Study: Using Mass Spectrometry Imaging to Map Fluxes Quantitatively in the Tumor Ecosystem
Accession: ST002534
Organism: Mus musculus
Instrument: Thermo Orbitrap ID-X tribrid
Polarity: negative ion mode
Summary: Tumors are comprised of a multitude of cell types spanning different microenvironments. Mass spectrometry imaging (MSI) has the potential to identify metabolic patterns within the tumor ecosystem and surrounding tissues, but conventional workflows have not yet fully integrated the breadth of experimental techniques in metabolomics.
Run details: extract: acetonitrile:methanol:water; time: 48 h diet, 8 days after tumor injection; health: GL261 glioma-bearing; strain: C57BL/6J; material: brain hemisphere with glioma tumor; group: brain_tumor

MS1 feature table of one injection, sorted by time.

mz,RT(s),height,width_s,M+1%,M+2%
338.037,220,8.3e3,13,-,-
722.689,220,6.8e3,30,-,-
88.040,220,6.1e3,26,-,-
140.986,220,5.6e3,9,-,-
144.975,220,5.0e3,13,-,-
173.957,220,5.0e3,19,-,-
194.940,220,4.6e3,17,-,-
101.061,220,4.4e3,13,-,-
396.866,220,4.0e3,24,36,-
93.019,220,3.8e3,17,-,-
310.902,220,3.8e3,21,-,-
313.931,220,3.4e3,22,-,-
275.935,220,3.0e3,32,-,-
87.004,220,2.7e3,19,-,-
96.970,220,2.6e3,19,-,-
91.030,220,2.1e3,56,-,-
157.087,220,2.0e3,56,-,-
283.259,220,2.0e3,7,-,-
330.996,220,1.8e3,11,-,-
109.041,220,1.7e3,22,-,-
358.987,220,1.6e3,19,-,-
113.035,220,1.6e3,19,-,-
236.005,222,1.9e4,34,6,-
336.899,222,1.8e4,32,22,14
272.883,222,1.4e4,21,-,-
293.176,222,1.2e4,95,-,-
198.954,222,9.6e3,41,-,-
157.123,222,9.0e3,37,-,-
255.229,222,8.5e3,39,-,-
155.002,222,6.9e3,47,-,-
522.237,222,5.8e3,26,63,-
292.892,222,5.3e3,19,-,-
414.876,222,5.0e3,26,37,26
474.843,222,5.0e3,28,41,22
335.902,222,4.5e3,24,-,-
169.098,222,4.5e3,28,-,-
171.139,222,4.4e3,158,-,-
482.254,222,3.8e3,30,64,-
155.046,222,3.7e3,13,-,-
87.045,222,3.4e3,37,-,-
227.202,222,3.3e3,121,22,-
142.998,222,3.2e3,15,-,-
203.067,222,3.2e3,17,-,-
105.019,222,3.1e3,9,-,-
424.307,222,2.9e3,17,38,-
236.953,222,2.4e3,15,-,-
121.041,222,2.4e3,47,-,-
820.573,222,2.0e3,26,64,-
723.356,222,2.0e3,39,-,-
358.880,222,1.7e3,19,-,-
473.847,222,1.6e3,15,-,-
160.949,222,1.5e3,26,-,-
413.880,222,1.4e3,13,-,-
276.932,224,1.2e4,32,-,-
77.970,224,1.1e4,113,-,-
237.125,224,9.5e3,102,15,-
116.927,224,9.2e3,21,-,-
254.011,224,7.1e3,11,-,-
194.903,224,5.4e3,13,-,-
155.947,224,5.0e3,30,-,-
632.173,224,3.3e3,17,-,-
372.971,224,3.0e3,34,-,-
426.272,224,2.9e3,19,-,-
197.958,224,2.6e3,13,-,-
99.020,224,2.5e3,7,-,-
350.860,224,2.3e3,22,-,-
283.259,224,2.3e3,7,-,-
176.929,224,2.2e3,26,-,-
521.733,224,2.1e3,24,-,-
277.932,224,2.0e3,32,-,-
254.010,224,2.0e3,28,-,-
105.936,224,1.9e3,22,-,-
370.869,224,1.7e3,9,-,-
518.849,224,1.7e3,15,32,-
191.017,224,1.7e3,24,-,-
171.103,224,1.7e3,87,-,-
241.217,224,1.5e3,37,-,-
274.881,224,1.5e3,30,-,-
663.569,224,1.4e3,41,-,-
134.973,224,1.4e3,30,-,-
93.001,226,2.7e4,30,-,-
75.962,226,2.0e4,24,-,-
152.995,226,9.8e3,7,-,-
130.931,226,8.7e3,34,-,-
173.957,226,5.7e3,9,-,-
121.029,226,5.2e3,28,-,-
144.975,226,5.1e3,9,-,-
226.083,226,4.7e3,15,-,-
112.984,226,3.7e3,28,-,-
171.066,226,3.0e3,21,-,-
148.040,226,2.8e3,30,-,-
273.883,226,2.8e3,28,-,-
131.035,226,1.9e3,19,-,-
93.973,226,1.6e3,43,-,-
151.024,228,6.4e3,7,-,-
156.944,228,3.5e3,22,-,-
236.106,228,2.1e3,43,-,-
96.960,228,1.6e3,75,-,-
110.036,228,1.6e3,15,-,-
99.926,230,1.3e4,30,-,-
130.087,230,7.0e3,15,-,-
170.997,230,6.2e3,21,-,-
98.025,230,4.3e3,19,-,-
101.061,230,4.0e3,37,-,-
99.020,230,3.0e3,11,-,-
192.911,230,2.7e3,19,-,-
253.032,230,2.4e3,35,-,-
326.961,230,2.0e3,13,-,-
523.242,230,1.9e3,26,-,-
820.574,230,1.7e3,13,-,-
145.014,232,1.6e4,19,7,-
108.020,232,7.8e3,7,-,-
147.030,232,7.7e3,19,-,-
117.929,232,6.8e3,19,-,-
195.906,232,6.8e3,32,-,-
78.967,232,6.4e3,33,-,-
178.072,232,5.9e3,7,-,-
190.036,232,5.2e3,54,-,-
125.899,232,3.5e3,11,-,-
114.934,232,2.9e3,41,-,-
347.822,232,2.5e3,19,47,-
508.221,232,2.3e3,24,-,-
239.140,232,2.2e3,45,-,-
115.040,232,2.2e3,24,-,-
92.022,233,5.8e3,56,-,-
79.030,233,2.0e3,34,-,-
345.023,233,1.9e3,15,-,-
121.041,233,1.8e3,7,-,-
95.025,233,1.8e3,45,-,-
286.970,233,1.6e3,17,-,-
709.350,235,2.1e4,17,-,-
717.693,235,1.1e4,11,91,-
88.040,235,6.0e3,11,-,-
116.072,235,5.9e3,15,-,-
707.676,235,3.3e3,17,148,-
78.706,235,3.1e3,13,-,-
78.743,235,2.9e3,15,-,-
264.109,235,2.4e3,17,-,-
78.781,235,2.0e3,11,-,-
73.029,235,2.0e3,41,-,-
78.743,235,2.0e3,15,-,-
250.952,235,1.7e3,11,-,-
78.706,235,1.7e3,15,-,-
256.086,235,1.6e3,37,-,-
78.780,235,1.5e3,13,-,-
521.735,235,1.4e3,17,-,-
152.023,237,3.9e3,15,-,-
342.567,237,3.7e3,9,-,-
624.789,237,2.6e3,15,-,-
625.542,237,1.7e3,13,-,-
108.020,239,1.6e4,13,-,-
125.900,239,7.6e3,9,-,-
400.263,239,2.3e3,20,-,-
173.057,239,1.8e3,17,-,-
714.351,239,1.6e3,11,-,-
105.019,241,2.0e4,26,4,-
96.970,241,1.4e4,9,-,-
214.022,241,1.3e4,15,-,-
116.072,241,1.2e4,11,6,-
152.048,241,8.1e3,7,-,-
202.108,241,5.1e3,20,-,-
149.046,241,5.0e3,11,-,-
187.003,241,4.7e3,13,-,-
98.967,241,4.3e3,7,-,-
148.040,241,3.1e3,24,-,-
117.019,241,2.3e3,7,-,-
686.138,241,2.1e3,11,-,-
189.000,241,1.9e3,13,-,-
129.092,241,1.7e3,35,-,-
153.999,241,1.4e3,19,-,-
135.895,243,1.3e4,9,-,-
162.077,243,3.6e3,15,-,-
154.045,243,3.0e3,17,-,-
143.108,243,2.8e3,34,-,-
136.862,243,2.3e3,26,-,-
227.165,243,1.5e3,106,-,-
131.091,245,1.6e4,9,-,-
132.868,245,1.3e4,9,-,-
226.990,245,7.6e3,15,-,-
350.109,245,5.4e3,19,-,-
196.065,245,3.6e3,11,-,-
713.681,245,3.2e3,17,73,-
625.036,245,2.5e3,19,-,-
114.020,245,1.8e3,68,-,-
226.012,246,1.9e4,11,-,-
111.009,246,1.4e4,28,-,-
158.119,246,1.0e4,15,8,-
506.168,246,8.2e3,13,21,38
134.865,246,6.7e3,15,-,-
152.048,246,6.5e3,7,-,-
134.074,246,5.2e3,13,-,-
136.863,246,5.2e3,11,-,-
614.538,246,5.1e3,24,-,-
102.056,246,5.0e3,56,-,-
470.190,246,3.8e3,11,-,-
160.098,246,3.7e3,17,-,-
99.020,246,3.3e3,13,-,-
116.934,246,2.9e3,20,-,-
274.062,246,2.7e3,11,-,-
178.064,246,2.0e3,11,-,-
169.833,246,1.9e3,17,-,-
144.103,246,1.9e3,11,-,-
136.071,246,1.6e3,15,-,-
176.093,246,1.5e3,15,-,-
188.093,246,1.5e3,28,-,-
384.153,246,1.4e3,9,-,-
86.025,246,1.4e3,86,-,-
535.155,248,1.4e4,9,25,-
142.998,248,1.4e4,11,-,-
267.065,248,1.3e4,13,-,-
708.350,248,1.3e4,9,-,-
173.009,248,1.3e4,30,-,-
125.900,248,1.0e4,24,-,-
149.045,248,9.3e3,7,-,-
92.025,248,8.8e3,11,-,-
132.900,248,8.8e3,13,-,-
506.165,248,8.1e3,17,21,38
173.494,248,8.0e3,24,-,-
140.986,248,7.9e3,37,-,-
137.892,248,7.0e3,15,-,-
125.899,248,6.3e3,28,-,-
88.040,248,5.9e3,15,-,-
136.890,248,5.9e3,15,-,-
289.056,248,4.0e3,13,-,-
718.028,248,3.9e3,13,-,-
208.931,248,3.6e3,15,-,-
87.003,248,3.4e3,34,-,-
204.088,248,2.8e3,17,-,-
421.077,248,2.6e3,9,-,-
327.029,248,2.0e3,13,-,-
142.051,248,1.9e3,41,-,-
186.113,248,1.8e3,9,-,-
621.296,248,1.7e3,24,92,-
237.025,248,1.7e3,20,-,-
175.072,248,1.6e3,15,-,-
126.905,250,2.5e4,26,-,-
128.035,250,1.6e4,92,7,-
199.805,250,9.2e3,15,-,-
325.032,250,7.4e3,15,-,-
127.897,250,4.4e3,39,-,-
449.024,250,4.1e3,13,-,-
330.069,250,4.0e3,11,-,-
103.042,250,3.8e3,22,-,-
621.546,250,2.6e3,11,48,-
233.078,250,2.5e3,9,-,-
625.291,250,2.2e3,17,-,-
184.098,250,2.1e3,13,-,-
819.377,250,2.0e3,20,-,-
68.996,250,2.0e3,11,-,-
276.059,250,1.8e3,13,-,-
234.922,250,1.6e3,22,-,-
279.039,250,1.6e3,15,-,-
174.839,250,1.4e3,15,-,-
135.895,252,2.2e4,15,-,-
226.991,252,1.4e4,11,-,-
303.045,252,1.2e4,7,12,-
173.057,252,9.3e3,11,-,-
614.287,252,4.7e3,17,99,-
397.080,252,4.5e3,9,-,-
98.025,252,4.1e3,17,-,-
208.983,252,3.6e3,11,-,-
399.077,252,3.2e3,11,-,-
253.218,252,3.1e3,15,-,-
191.017,252,2.6e3,28,-,-
117.056,252,2.4e3,18,-,-
819.388,252,2.3e3,15,-,-
615.038,252,2.3e3,18,-,-
171.832,252,2.2e3,15,-,-
514.138,252,1.9e3,13,-,-
153.868,252,1.9e3,20,-,-
210.929,252,1.8e3,13,-,-
288.778,252,1.8e3,15,-,-
160.061,252,1.5e3,13,-,-
527.002,252,1.5e3,15,-,-
119.035,254,1.8e4,5,13,-
136.863,254,6.9e3,13,-,-
227.003,254,6.5e3,17,-,-
288.909,254,5.8e3,17,-,-
259.130,254,5.2e3,9,-,-
227.005,254,5.2e3,17,-,-
174.957,254,4.4e3,17,-,-
211.931,254,2.4e3,17,-,-
96.922,254,2.0e3,13,-,-
227.009,254,1.9e3,15,-,-
113.036,254,1.7e3,64,-,-
185.082,254,1.7e3,28,-,-
650.139,254,1.6e3,9,-,-
134.865,256,1.4e4,15,-,-
195.811,256,1.3e4,13,-,-
286.912,256,1.2e4,19,-,-
87.009,256,8.4e3,11,-,-
71.014,256,7.8e3,17,-,-
157.123,256,7.3e3,13,-,-
179.055,256,5.5e3,15,-,-
134.892,256,4.8e3,20,-,-
264.088,256,4.8e3,9,-,-
169.834,256,4.1e3,13,-,-
187.098,256,3.8e3,15,-,-
248.054,256,3.5e3,13,-,-
162.982,256,2.7e3,54,-,-
330.919,256,2.4e3,13,-,-
132.030,256,2.3e3,7,-,-
138.890,256,2.0e3,22,-,-
187.025,256,1.7e3,32,-,-
143.071,256,1.5e3,54,-,-
132.868,257,2.6e4,13,-,-
142.999,257,2.4e4,11,8,-
92.928,257,2.3e4,13,-,-
98.967,257,2.2e4,15,-,-
197.808,257,2.1e4,15,-,-
111.009,257,1.9e4,42,8,-
327.057,257,1.5e4,7,-,-
246.057,257,1.2e4,17,-,-
196.065,257,9.8e3,15,-,-
312.909,257,9.5e3,13,22,43
316.981,257,7.2e3,7,-,-
209.934,257,7.1e3,20,-,-
75.009,257,7.1e3,17,-,-
137.892,257,7.0e3,8,-,-
239.004,257,6.3e3,7,-,-
228.088,257,5.4e3,11,-,-
187.061,257,5.1e3,9,-,-
167.837,257,5.1e3,19,-,-
102.020,257,4.5e3,37,-,-
130.957,257,4.3e3,15,-,-
163.060,257,4.1e3,15,-,-
177.040,257,3.5e3,18,-,-
189.004,257,3.5e3,20,-,-
162.839,257,3.4e3,11,-,-
124.988,257,3.4e3,15,-,-
308.996,257,3.3e3,7,-,-
390.886,257,3.0e3,11,-,-
160.842,257,2.9e3,17,-,-
161.046,257,2.8e3,17,-,-
245.007,257,2.7e3,15,-,-
302.066,257,2.6e3,7,-,-
212.929,257,2.4e3,17,-,-
163.025,257,2.3e3,9,-,-
225.026,257,2.0e3,9,-,-
287.912,257,1.9e3,11,-,-
128.999,257,1.9e3,7,-,-
119.947,257,1.9e3,13,-,-
315.984,257,1.8e3,9,-,-
311.912,257,1.8e3,13,-,-
108.902,257,1.4e3,11,-,-
94.925,259,1.3e4,15,-,-
134.866,259,1.1e4,15,-,-
99.008,259,4.5e3,26,-,-
92.927,259,4.0e3,9,-,-
201.035,259,3.8e3,9,-,-
193.072,259,2.4e3,13,-,-
205.083,259,2.2e3,15,-,-
223.029,259,2.1e3,19,-,-
364.889,259,1.6e3,15,-,-
266.090,263,1.5e4,13,-,-
212.024,263,6.3e3,10,-,-
136.040,263,2.3e3,21,-,-
123.902,265,2.6e4,66,-,-
93.001,265,2.4e4,17,-,-
99.926,265,9.8e3,6,-,-
71.014,265,9.0e3,35,-,-
92.022,265,6.7e3,10,-,-
75.009,265,5.7e3,21,-,-
100.986,265,4.2e3,10,-,-
209.067,265,2.9e3,11,-,-
305.082,265,1.4e3,10,-,-
104.043,267,1.1e4,81,-,-
272.883,267,1.0e4,36,-,-
190.036,267,7.3e3,31,10,-
195.906,267,6.1e3,46,-,-
98.025,267,5.8e3,27,-,-
211.039,267,5.2e3,8,-,-
121.029,267,4.5e3,42,-,-
117.929,267,3.7e3,46,-,-
283.030,267,3.3e3,15,-,-
340.071,267,3.3e3,10,-,-
371.084,267,3.3e3,13,-,-
372.971,267,2.5e3,31,-,-
145.062,267,1.7e3,19,-,-
246.110,267,1.5e3,15,-,-
633.177,267,1.5e3,81,-,-
347.025,267,1.5e3,17,-,-
353.021,267,1.4e3,15,-,-
354.960,267,1.4e3,31,-,-
91.021,269,2.4e4,36,-,-
148.042,269,1.4e4,8,-,-
254.012,269,1.1e4,12,-,-
322.009,269,1.0e4,10,-,-
255.229,269,5.8e3,40,-,-
76.969,269,5.2e3,12,-,-
194.903,269,4.7e3,21,-,-
96.977,269,4.4e3,46,-,-
150.040,269,3.8e3,12,-,-
251.068,269,3.7e3,12,-,-
102.056,269,3.6e3,8,-,-
361.007,269,3.1e3,17,-,-
181.027,269,3.0e3,10,-,-
254.010,269,2.9e3,17,-,-
475.843,269,2.6e3,38,-,-
175.072,269,2.5e3,19,-,-
